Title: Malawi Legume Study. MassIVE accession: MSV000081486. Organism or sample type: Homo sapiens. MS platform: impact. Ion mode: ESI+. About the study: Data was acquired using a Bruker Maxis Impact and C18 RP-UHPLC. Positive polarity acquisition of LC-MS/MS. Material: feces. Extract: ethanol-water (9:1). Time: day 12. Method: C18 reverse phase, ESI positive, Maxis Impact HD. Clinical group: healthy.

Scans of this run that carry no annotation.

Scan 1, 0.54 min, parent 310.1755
```text
101.072,5
116.072,19
122.053,4
126.035,7
144.063,8
156.011,4
163.152,4
166.087,6
171.133,5
185.931,5
189.088,6
195.110,7
196.114,4
197.127,10
200.025,4
205.934,9
208.063,4
213.124,100
228.032,6
241.961,6
244.079,5
247.069,7
262.109,4
265.132,5
267.057,4
271.162,5
272.114,5
286.029,6
290.069,6
291.199,4
292.115,6
293.117,6
294.127,5
300.114,6
310.178,92
```

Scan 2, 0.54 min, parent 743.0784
```text
122.060,26
124.079,7
156.073,6
209.067,5
261.046,6
280.132,5
311.927,6
317.175,8
346.052,5
353.017,6
413.966,5
418.497,5
452.032,6
468.137,5
476.197,5
487.467,7
490.534,7
498.373,10
519.233,8
521.200,6
535.956,6
564.506,8
589.335,5
595.372,5
603.024,6
603.078,8
603.393,8
604.473,5
608.617,5
620.832,6
628.180,7
643.881,8
644.008,100
645.008,8
652.441,6
739.780,7
```

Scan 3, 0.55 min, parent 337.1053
```text
81.064,10
100.080,7
120.077,8
165.873,4
166.088,5
170.082,11
173.056,8
196.068,6
204.084,5
207.131,9
210.050,5
222.045,5
225.031,5
231.132,6
238.975,5
300.124,5
330.970,5
335.187,6
337.106,100
```

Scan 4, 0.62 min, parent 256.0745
```text
92.048,4
93.050,3
97.045,6
101.070,29
108.044,18
109.047,4
124.037,5
131.085,4
155.981,7
156.011,100
156.077,4
157.018,5
165.097,4
169.017,4
176.112,3
178.157,4
184.042,4
188.028,6
197.038,3
198.050,3
201.008,5
208.060,5
214.066,17
221.994,5
226.955,3
231.935,3
233.047,4
234.003,4
234.094,5
235.020,4
237.226,4
239.149,4
251.013,5
256.075,71
```

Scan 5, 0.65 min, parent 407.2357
```text
97.027,3
98.058,4
126.054,7
140.991,4
148.084,3
149.053,5
152.983,4
163.107,4
169.047,3
203.102,4
213.122,38
216.026,6
222.900,3
229.061,5
261.082,3
273.038,6
279.831,4
280.954,3
281.027,5
288.049,3
292.162,4
302.943,3
307.124,3
310.173,12
311.173,4
337.194,4
339.230,9
339.689,4
341.238,3
348.252,4
364.447,4
373.143,4
402.140,3
405.016,4
405.268,3
407.231,100
```

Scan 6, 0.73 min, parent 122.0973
```text
80.009,6
91.056,7
105.069,100
106.063,6
116.001,7
122.095,49
```

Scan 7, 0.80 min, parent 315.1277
```text
100.076,6
105.032,14
118.084,6
149.012,6
149.060,100
150.064,6
161.132,4
165.069,5
168.045,8
177.014,5
186.090,6
215.025,7
223.884,5
227.195,7
238.045,5
249.073,8
253.007,4
255.128,5
267.175,6
274.921,5
287.023,5
289.070,7
292.171,6
295.956,9
298.247,7
303.188,9
310.910,6
313.199,10
```

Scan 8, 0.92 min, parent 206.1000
```text
105.033,4
118.065,12
130.063,4
132.079,5
143.071,5
144.080,13
146.059,32
147.063,5
159.095,6
170.059,7
188.070,100
189.076,13
```

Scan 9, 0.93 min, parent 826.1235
```text
117.016,9
146.059,11
175.028,4
188.071,16
189.076,7
203.051,7
204.092,8
205.096,21
206.093,5
229.096,9
322.042,5
361.085,6
369.983,6
374.903,5
390.061,5
390.940,5
464.559,5
477.990,7
478.994,6
528.242,6
539.954,7
540.019,7
542.571,7
545.992,6
621.039,6
621.873,6
621.929,11
622.028,100
622.144,5
622.958,5
623.036,28
643.980,5
655.320,7
677.998,10
701.592,6
732.160,6
```

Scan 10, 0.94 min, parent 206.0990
```text
118.064,5
132.079,7
143.071,3
144.081,5
146.060,23
159.093,6
170.057,7
188.070,100
189.074,13
```

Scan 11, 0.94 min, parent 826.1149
```text
145.990,6
146.061,10
188.071,12
189.074,7
203.061,5
205.094,14
206.098,6
208.072,4
254.923,3
259.163,3
273.950,4
277.855,3
286.928,4
331.956,6
345.011,5
391.110,3
406.103,4
406.446,5
416.930,3
425.477,4
455.241,5
458.795,5
468.140,3
471.155,3
480.854,5
540.017,4
558.026,4
589.816,5
602.032,7
612.297,5
618.717,4
622.029,100
623.035,19
665.549,4
668.565,4
731.903,5
```

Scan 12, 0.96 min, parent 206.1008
```text
118.064,6
132.080,5
144.081,9
146.059,39
147.063,4
159.092,9
170.058,4
188.070,100
189.073,12
```
